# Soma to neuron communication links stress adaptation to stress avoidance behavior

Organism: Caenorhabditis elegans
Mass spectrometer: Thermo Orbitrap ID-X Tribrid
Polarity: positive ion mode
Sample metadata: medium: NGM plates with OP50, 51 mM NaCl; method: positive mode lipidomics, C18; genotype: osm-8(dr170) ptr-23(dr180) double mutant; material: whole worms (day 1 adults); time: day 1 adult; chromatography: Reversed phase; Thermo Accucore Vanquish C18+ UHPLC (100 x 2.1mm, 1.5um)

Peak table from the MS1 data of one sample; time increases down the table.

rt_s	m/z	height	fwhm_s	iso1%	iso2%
468	788.006	1.6e5	11	-	-
468	822.563	1.5e5	9	62	-
469	690.507	7.3e5	11	42	12
469	436.342	5.6e5	14	-	-
469	854.569	5.3e5	9	57	18
469	413.266	2.5e5	14	-	-
469	736.492	1.8e5	11	-	-
471	464.285	2.5e5	12	-	-
471	352.233	2.1e5	14	-	-
472	834.564	3.9e5	9	48	-
472	737.511	1.9e5	8	-	-
474	724.515	4.0e5	9	48	-
474	836.578	3.7e5	9	53	-
475	827.039	1.8e5	20	-	-
477	710.476	8.3e5	8	47	-
477	696.483	7.0e5	9	43	-
477	1483.003	3.6e5	8	104	-
477	921.668	2.0e5	14	62	-
477	908.540	1.5e5	20	63	-
478	804.515	1.1e6	14	47	10
478	815.543	5.7e5	11	88	-
478	707.570	3.3e5	8	31	-
478	842.510	2.9e5	15	58	-
478	891.656	2.9e5	11	57	-
478	804.630	2.8e5	12	49	-
480	816.553	1.3e6	14	50	12
480	804.490	4.3e5	14	51	-
480	804.462	1.9e5	12	-	-
480	905.673	1.9e5	14	56	-
481	1217.317	2.7e5	11	144	-
481	698.476	2.3e5	9	-	-
481	823.527	1.6e5	11	-	-
483	804.503	1.1e6	14	50	10
483	1198.310	2.4e5	8	121	-
483	856.605	1.8e5	11	55	-
483	888.623	1.7e5	14	-	-
484	766.501	3.8e5	9	-	-
484	852.552	3.6e5	9	56	-
484	797.038	3.4e5	8	-	-
484	354.373	3.4e5	9	-	-
484	766.597	2.5e5	8	-	-
484	796.536	2.0e5	11	-	-
486	1482.053	3.8e5	8	89	53
486	813.537	2.6e5	8	-	-
486	853.644	1.6e5	9	54	-
487	802.596	4.1e5	11	45	-
487	766.479	1.7e5	11	-	-
489	839.555	6.3e5	8	56	-
489	736.492	5.0e5	8	42	-
489	812.592	3.3e5	8	52	-
489	738.504	2.8e5	14	46	-
491	776.520	7.3e5	9	49	-
491	786.507	6.8e5	8	49	-
492	705.554	4.7e5	8	47	-
494	390.249	3.7e5	21	-	-
494	408.259	3.3e5	18	-	-
494	448.291	3.0e5	23	27	-
494	836.579	2.8e5	9	65	-
494	392.264	2.6e5	21	-	-
494	464.285	2.3e5	20	-	-
494	432.296	2.2e5	23	-	-
494	393.409	2.2e5	8	-	-
494	309.326	1.5e5	8	-	-
494	294.191	1.5e5	17	-	-
495	435.381	9.3e5	8	24	-
495	395.388	5.8e5	8	28	-
495	346.222	5.2e5	27	-	-
495	406.244	4.2e5	21	26	-
495	888.560	4.1e5	8	60	-
495	678.507	3.8e5	9	33	-
495	796.512	2.9e5	8	43	-
495	304.175	2.3e5	24	-	-
495	439.415	1.9e5	6	-	-
495	430.425	1.5e5	6	-	-
497	436.342	7.9e5	17	36	-
497	413.266	4.5e5	15	28	-
497	344.207	2.0e5	24	-	-
497	290.196	1.8e5	20	-	-
497	341.157	1.6e5	14	-	-
498	802.536	1.5e6	15	52	-
498	823.604	1.1e6	9	47	-
498	350.217	3.6e5	18	-	-
498	334.222	3.1e5	20	-	-
498	320.207	2.8e5	27	-	-
498	724.491	2.3e5	9	58	-
498	352.233	2.1e5	18	-	-
498	462.306	1.9e5	21	-	-
498	330.228	1.6e5	43	-	-
498	780.516	1.6e5	6	-	-
498	412.306	1.5e5	9	-	-
501	306.191	2.5e5	21	-	-
501	348.238	2.3e5	23	-	-
501	678.567	2.3e5	6	50	-
501	718.619	2.0e5	8	-	-
501	840.612	1.6e5	11	40	-
501	478.389	1.5e5	23	37	-
501	812.521	1.5e5	8	-	-
503	790.538	1.0e6	9	59	-
503	797.544	2.3e5	9	-	-
504	480.477	5.5e5	8	30	-
